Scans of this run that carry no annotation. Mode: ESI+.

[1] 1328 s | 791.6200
strong (>30%): 184.1036
medium (5-30%): 185.0200 186.0494

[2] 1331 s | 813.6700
strong (>30%): 184.0748
medium (5-30%): 185.0619 753.6835 794.8191 795.8052

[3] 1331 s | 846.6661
strong (>30%): 184.0730 787.5562
medium (5-30%): 92.8904 107.0011 116.8517 146.9819 271.0968 281.2023 282.1744 437.7118 449.6757 641.5833 663.5664 762.7003

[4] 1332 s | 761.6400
strong (>30%): 184.0183
medium (5-30%): 185.0508 186.0360 743.6769
weak (<5%): 742.7065

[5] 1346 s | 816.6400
strong (>30%): 184.0281
medium (5-30%): 185.0318 186.1159 773.6757 816.6504

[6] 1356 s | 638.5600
strong (>30%): 283.2625 311.2938
medium (5-30%): 309.2816 337.2735 338.2763 339.2813 340.2925 341.2942 582.2472 603.5233
weak (<5%): 123.0804 484.3109

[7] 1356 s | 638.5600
strong (>30%): 603.6108 621.6172
medium (5-30%): 283.2904 311.3418 338.3361 339.3308 340.3294 341.3183 620.6698
weak (<5%): 582.3630 602.6941

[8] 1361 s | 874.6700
strong (>30%): 184.0474
medium (5-30%): 814.7147 815.7250 856.7762
weak (<5%): 564.5299 855.6505

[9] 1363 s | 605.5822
strong (>30%): 299.2432 346.3319 570.5711 588.5458
weak (<5%): 569.6657

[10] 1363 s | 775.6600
strong (>30%): 184.0746
medium (5-30%): 185.0474 756.7333 757.7159
weak (<5%): 186.0478

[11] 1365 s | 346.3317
strong (>30%): 272.2980
medium (5-30%): 95.1340 97.1007 98.1229 107.0983 109.1427 121.0773 149.1337 163.2059 253.2843
weak (<5%): 83.1065 99.1380 113.1359 136.1399

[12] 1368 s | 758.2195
strong (>30%): 149.0446 184.0730 221.0840 281.0504 299.0611 341.0172 355.0694 359.0277 415.0358
medium (5-30%): 147.0654 225.0426 239.0944 344.9757 429.0877

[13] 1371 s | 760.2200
strong (>30%): 184.0729
medium (5-30%): 149.0445 221.0842 225.0424 281.0502 283.0475 299.0609 301.0583 341.0169 343.0148 355.0686 359.0278 415.0368 417.0343

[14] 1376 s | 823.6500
strong (>30%): 184.0729 640.5902 764.5808 823.6528
medium (5-30%): 146.9815 638.5824 639.5861 763.5786
weak (<5%): 185.0767

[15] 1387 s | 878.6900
strong (>30%): 184.0066
medium (5-30%): 185.0383 186.0654 819.6830
weak (<5%): 591.5568

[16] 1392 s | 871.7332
strong (>30%): 688.6453 812.6293
medium (5-30%): 633.3943 663.5101 687.9794 689.5740 748.4197 811.9023 813.7115 835.8204 841.6860 852.8415 853.8293
weak (<5%): 842.3900

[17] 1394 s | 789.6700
strong (>30%): 184.0818
medium (5-30%): 185.0175 770.7219 771.7309

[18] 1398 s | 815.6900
strong (>30%): 184.0690 185.0378
medium (5-30%): 186.0769 797.7636

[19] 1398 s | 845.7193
strong (>30%): 184.0730
medium (5-30%): 104.1067 185.0769 264.2683 520.8271 521.3309 521.8303 612.6100
weak (<5%): 639.3758

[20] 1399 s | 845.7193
strong (>30%): 630.7056 816.0139 827.8515 836.4929 837.3818
medium (5-30%): 184.1747 530.2315 531.0706 607.4350 631.7712 753.9180 786.8630 806.8628 816.8505

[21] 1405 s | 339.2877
strong (>30%): 339.2925
medium (5-30%): 247.2746 265.2786
weak (<5%): 95.1076 97.1092 109.1095 111.1047 121.0769 123.1190 135.1083 149.1365 151.1656 163.1672 321.2453

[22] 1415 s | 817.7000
strong (>30%): 184.0500
medium (5-30%): 185.0655 186.0766 788.7270 799.7977 817.6895

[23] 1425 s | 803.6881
strong (>30%): 184.0918
medium (5-30%): 185.0343 784.7516 785.7489

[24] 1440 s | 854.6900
strong (>30%): 184.0730
medium (5-30%): 185.0766
weak (<5%): 124.9997 186.0773 854.6959

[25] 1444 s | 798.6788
strong (>30%): 184.0729
medium (5-30%): 185.0770 264.2678
weak (<5%): 124.9999

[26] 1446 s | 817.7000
strong (>30%): 184.0571 799.7340
medium (5-30%): 185.0519 186.0331 671.7064 693.6547

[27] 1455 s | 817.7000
strong (>30%): 184.0650
medium (5-30%): 185.0589 186.0504 799.8234

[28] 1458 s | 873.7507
strong (>30%): 635.5324 690.7042 814.7316 815.7437 837.8232 838.8278 855.6163 856.6592
medium (5-30%): 184.1016 599.6160 689.9441 743.4964 813.8527 844.3554

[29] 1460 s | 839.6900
strong (>30%): 655.6176 656.6216 780.6129
medium (5-30%): 146.9816 654.6148 779.6103
weak (<5%): 839.6880

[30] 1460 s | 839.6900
strong (>30%): 779.8082 780.6003
medium (5-30%): 779.0638

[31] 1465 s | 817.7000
strong (>30%): 184.0754
medium (5-30%): 185.0362 186.0638 799.7896 817.7030

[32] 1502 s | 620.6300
strong (>30%): 264.2680 265.2714 620.6336
medium (5-30%): 250.2527 251.2560 252.2699 253.2716 266.2732 269.2663 282.2785 283.2821 354.3722 601.6088 602.6202

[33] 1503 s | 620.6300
strong (>30%): 264.3098 265.2903 601.7566 602.6739
medium (5-30%): 250.2754 251.2584 266.2958 589.7120 590.7136 601.1052 603.3595
weak (<5%): 282.2937 283.3007 355.4255

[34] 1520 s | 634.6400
strong (>30%): 264.2682 265.2713
medium (5-30%): 252.2684 253.2717 266.2753 282.2787 283.2821 284.2845 368.3881 616.6361 634.6422
weak (<5%): 254.2750 369.3915 615.6259

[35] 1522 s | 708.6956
strong (>30%): 632.6495 650.6440 663.5240 690.5867 691.6022
medium (5-30%): 411.4689 578.3331 579.4352 648.6179 649.4365 651.4514 662.4695 672.6818 673.6193

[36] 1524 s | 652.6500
strong (>30%): 634.6788
medium (5-30%): 297.2596 311.2745 635.4118
weak (<5%): 592.4177 593.2921

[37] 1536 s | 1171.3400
strong (>30%): 883.5742 1111.3262 1115.9362 1153.0952
medium (5-30%): 568.9496 868.0807 919.8675 985.2922 1009.9695 1082.3542 1086.6019 1112.1870 1112.8499 1135.4104

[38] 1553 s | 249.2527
strong (>30%): 118.1575 132.1096
medium (5-30%): 231.1262

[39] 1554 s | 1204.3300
strong (>30%): 281.0176 355.0652 356.1398 429.1168 430.1310 431.2021 503.2581 505.1671
medium (5-30%): 282.0522 341.0948 357.0472 504.1896 1185.9297 1187.0022

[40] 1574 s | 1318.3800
strong (>30%): 1258.2200 1300.2285 1301.0883
medium (5-30%): 727.5154 1048.1013 1064.5706 1084.1665 1191.9222 1233.0695 1260.0641 1272.1316 1280.4622 1282.1752 1283.0713

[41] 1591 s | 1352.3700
strong (>30%): 340.9737 355.0901 356.0863 429.0871 430.0784 431.0662 503.0979
medium (5-30%): 281.0209 325.0103 342.0827 357.1088 504.1292 505.1578 1334.8197

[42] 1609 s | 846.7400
strong (>30%): 829.7953
medium (5-30%): 547.5261 548.5197 549.4951 574.5131 575.5066 599.5706 600.5891 601.5419 811.7846 828.9871
weak (<5%): 546.4929

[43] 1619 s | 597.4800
strong (>30%): 317.2852 319.2805 337.2869 523.4497 541.4785
medium (5-30%): 159.1411 173.1519 243.2029 261.2049 263.2343 299.2450 335.2485 505.4483 579.5024

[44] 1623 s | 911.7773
strong (>30%): 122.0842 175.8740 236.9448 237.0283 253.8081 256.8595 285.8376 291.2311 386.9829 391.8325 414.1623 466.9151 517.7100 608.3727

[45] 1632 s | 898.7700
strong (>30%): 575.6036 576.5767 577.5410 880.8729 881.8354
medium (5-30%): 287.2605 599.5884 600.5886 601.5690 623.5938 624.5767 625.5721 863.8177
weak (<5%): 598.5771

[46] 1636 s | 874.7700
strong (>30%): 573.6402 574.6208 575.5844 576.5563 577.5295 601.6735 602.6068 603.5623 856.9127 857.8117
medium (5-30%): 600.7089 838.8629 839.8531
weak (<5%): 604.5934

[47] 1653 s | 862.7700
strong (>30%): 562.5826 563.5852 564.5909 565.5571 602.5942 603.5940 845.8507
medium (5-30%): 561.5784 576.5815 577.5804 588.5980 589.5747 601.6276 827.8605

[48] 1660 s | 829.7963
strong (>30%): 523.4703 570.5460
medium (5-30%): 95.0850 225.2202 272.2955
weak (<5%): 109.1010 172.8253 437.7372 439.8832 573.7271 756.7755 786.3820

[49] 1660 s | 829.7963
strong (>30%): 523.6755 570.7467 571.4564
medium (5-30%): 524.5676 572.3915 812.8843 813.8675

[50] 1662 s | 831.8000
strong (>30%): 524.6006 525.5886 571.6837 572.6459
medium (5-30%): 523.6164 549.6072 570.6809 575.5717 603.6432 814.9195
weak (<5%): 813.8342

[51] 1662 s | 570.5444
strong (>30%): 225.2323 272.3203
medium (5-30%): 135.1119 137.1346 254.3122 271.3370 299.2800 328.3851
weak (<5%): 149.1649

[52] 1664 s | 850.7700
strong (>30%): 549.5852 550.5799 551.5524 576.6096 577.6014 605.6310 833.8633
medium (5-30%): 552.5605 575.6090 578.5959 579.6462 603.6231 604.6337
weak (<5%): 553.5630

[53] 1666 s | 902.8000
strong (>30%): 601.7732 602.6566 603.5305 604.4906 884.9063 885.8064
medium (5-30%): 605.4982 866.8190 867.8220

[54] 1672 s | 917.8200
strong (>30%): 613.6125 635.5487 647.5840 661.4058 691.9323 857.9734 899.9333
medium (5-30%): 577.4577 578.7132 591.6177 602.5154 634.7026 639.6844 874.0019

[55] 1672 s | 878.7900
strong (>30%): 577.5740 578.5867 579.5688 580.5648 597.5248 599.5009 603.5587 604.5508 605.5637 623.5484 861.7809
medium (5-30%): 581.5808 602.5799 843.7442

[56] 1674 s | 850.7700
strong (>30%): 551.6099 552.6420 553.6082 576.6268 577.6023
medium (5-30%): 549.5907 550.6211 575.6209 578.6203 579.6296 833.9483
weak (<5%): 604.6281 605.7159 815.9724

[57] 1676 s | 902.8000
strong (>30%): 602.5950 603.5854 885.8712
medium (5-30%): 578.5753 600.6125 601.6013 604.5941 605.5894 628.5967 629.5978 867.8417 884.9609
weak (<5%): 579.5876 599.5617

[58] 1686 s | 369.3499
strong (>30%): 161.1208 233.2297 243.2418 369.3529
medium (5-30%): 135.1172 147.1255 149.1194 175.1441 189.1519 203.1631 257.2040 259.2619 273.2638 287.2863

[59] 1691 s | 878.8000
strong (>30%): 577.9221 578.6656 579.4048 604.0032 604.6813
medium (5-30%): 605.4438 860.8841 861.8326

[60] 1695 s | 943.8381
strong (>30%): 925.2352 926.0717 927.0842
medium (5-30%): 577.7827 592.6599 604.4344 622.9915 629.9153 642.7551 643.7491 645.1060 645.8895 661.6023 687.8368

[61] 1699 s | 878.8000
strong (>30%): 577.6484 578.6512 579.6198 604.6505 605.6369
medium (5-30%): 603.6502 861.9592
weak (<5%): 576.6481 860.9858

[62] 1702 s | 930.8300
strong (>30%): 601.5867 602.6042 630.6481 631.6388 632.6719 633.6599 912.9284 913.9349
medium (5-30%): 603.6151 604.6099 605.6205 628.6724 629.6448 895.9651

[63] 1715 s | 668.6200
strong (>30%): 369.4051 370.3848 371.3933
medium (5-30%): 283.2844 311.3421 650.7170 651.6533

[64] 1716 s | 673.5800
strong (>30%): 303.3304 304.2780
weak (<5%): 305.2471 370.4305

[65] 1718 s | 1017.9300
strong (>30%): 369.3639 649.6185
medium (5-30%): 493.4543 565.5126 647.6076
weak (<5%): 661.6674 729.6609 737.7031

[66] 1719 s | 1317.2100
strong (>30%): 1298.5490 1299.3429
medium (5-30%): 352.7018 844.8336 953.9823 1074.9930 1145.1324 1184.1299 1209.4138 1220.7498 1255.4736 1258.3899 1272.3265 1300.2283

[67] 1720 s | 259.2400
strong (>30%): 133.1239 147.1112 161.1613 175.1671 189.1710 203.1909
medium (5-30%): 95.1020 109.0958 119.1188 149.1540 163.1749 177.1565 217.2074 231.2921

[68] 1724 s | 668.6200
strong (>30%): 369.3455 370.4040 371.3851
medium (5-30%): 650.7841 651.7519

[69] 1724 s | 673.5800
strong (>30%): 303.3530 304.2464
weak (<5%): 305.2328 370.4005

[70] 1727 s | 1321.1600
strong (>30%): 1321.1750
medium (5-30%): 782.0184 1205.5402 1261.2743 1285.0222 1303.2533
weak (<5%): 735.6960 961.1248 980.2906 1163.2722 1191.3444 1252.1311 1262.7819 1304.0966

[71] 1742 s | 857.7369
strong (>30%): 441.4120 591.5118
medium (5-30%): 443.4203 573.5291 593.4722 601.6073
weak (<5%): 415.3704 417.3798 429.4053 579.4910

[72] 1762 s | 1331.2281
strong (>30%): 673.7350 680.6995 1313.3669
medium (5-30%): 478.3761 674.7508 882.1643 885.7870 1036.2257 1102.3365 1175.2065 1229.3159 1271.0895 1272.1067 1283.3739

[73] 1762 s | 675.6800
strong (>30%): 305.2482 306.2428
medium (5-30%): 307.2192
weak (<5%): 370.3697

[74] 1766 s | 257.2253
strong (>30%): 135.1214 147.0854 149.1400 161.1209 175.1574 201.1309 257.2281
medium (5-30%): 121.1112 133.1158 163.1563 173.1509 187.1845 215.1797 229.2241

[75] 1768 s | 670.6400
strong (>30%): 303.2089 370.4035 652.6439 653.5595
medium (5-30%): 283.3479 284.2732 311.3110 369.3940 425.3553 523.5270 583.2654 610.3836 611.4603 612.5486

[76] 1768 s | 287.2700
strong (>30%): 135.1232 161.1522 175.1616 189.1806 191.2093 203.1823 217.2518 231.2075
medium (5-30%): 95.0890 121.1434 147.1308 149.1645 177.1935 205.2081

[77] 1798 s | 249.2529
strong (>30%): 132.1304
medium (5-30%): 118.1177 231.1273
weak (<5%): 203.2006

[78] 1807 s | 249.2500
strong (>30%): 132.1253
medium (5-30%): 118.1565 231.1589

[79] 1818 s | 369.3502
strong (>30%): 135.1162 147.0935 149.1084 161.1155 175.1542 189.1944 203.1837 233.2050 243.2014 257.2472 259.1630 273.2460 287.2073 351.1537

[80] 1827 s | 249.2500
strong (>30%): 132.1544
medium (5-30%): 118.1163 231.1624

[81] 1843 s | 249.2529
strong (>30%): 118.1147 132.1159
medium (5-30%): 231.1422

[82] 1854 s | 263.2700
strong (>30%): 132.1380
medium (5-30%): 104.9919

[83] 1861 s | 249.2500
strong (>30%): 132.1309
medium (5-30%): 118.1236 231.1646

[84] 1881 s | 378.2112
strong (>30%): 318.2124 319.2149 360.3593 361.2777
medium (5-30%): 97.0726 99.1219 101.1373 113.0601 248.2210 315.1668 320.3390 335.3647 342.2274 343.2833

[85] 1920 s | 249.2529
strong (>30%): 132.1273
medium (5-30%): 118.1474 231.1054

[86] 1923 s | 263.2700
strong (>30%): 132.1379
medium (5-30%): 104.9919

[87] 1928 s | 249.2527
strong (>30%): 118.1175 132.1136
medium (5-30%): 231.2022

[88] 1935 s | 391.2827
strong (>30%): 148.9756 279.1292 280.1536 374.1479 391.2778
medium (5-30%): 113.0980 114.1337 149.9954 166.9806 168.0115 261.0494 262.2013 332.0968 375.2195

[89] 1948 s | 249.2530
strong (>30%): 118.1057 132.0688
medium (5-30%): 231.1313

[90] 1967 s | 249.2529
strong (>30%): 118.0926 132.1325
medium (5-30%): 231.2291

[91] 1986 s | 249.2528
strong (>30%): 118.1180 132.1272
medium (5-30%): 231.1452

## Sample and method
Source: Homo sapiens
Acquired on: LTQ Velos ETD
Material: blood plasma
Clinical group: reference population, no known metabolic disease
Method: LC-MS/MS lipidomics positive mode
Dataset: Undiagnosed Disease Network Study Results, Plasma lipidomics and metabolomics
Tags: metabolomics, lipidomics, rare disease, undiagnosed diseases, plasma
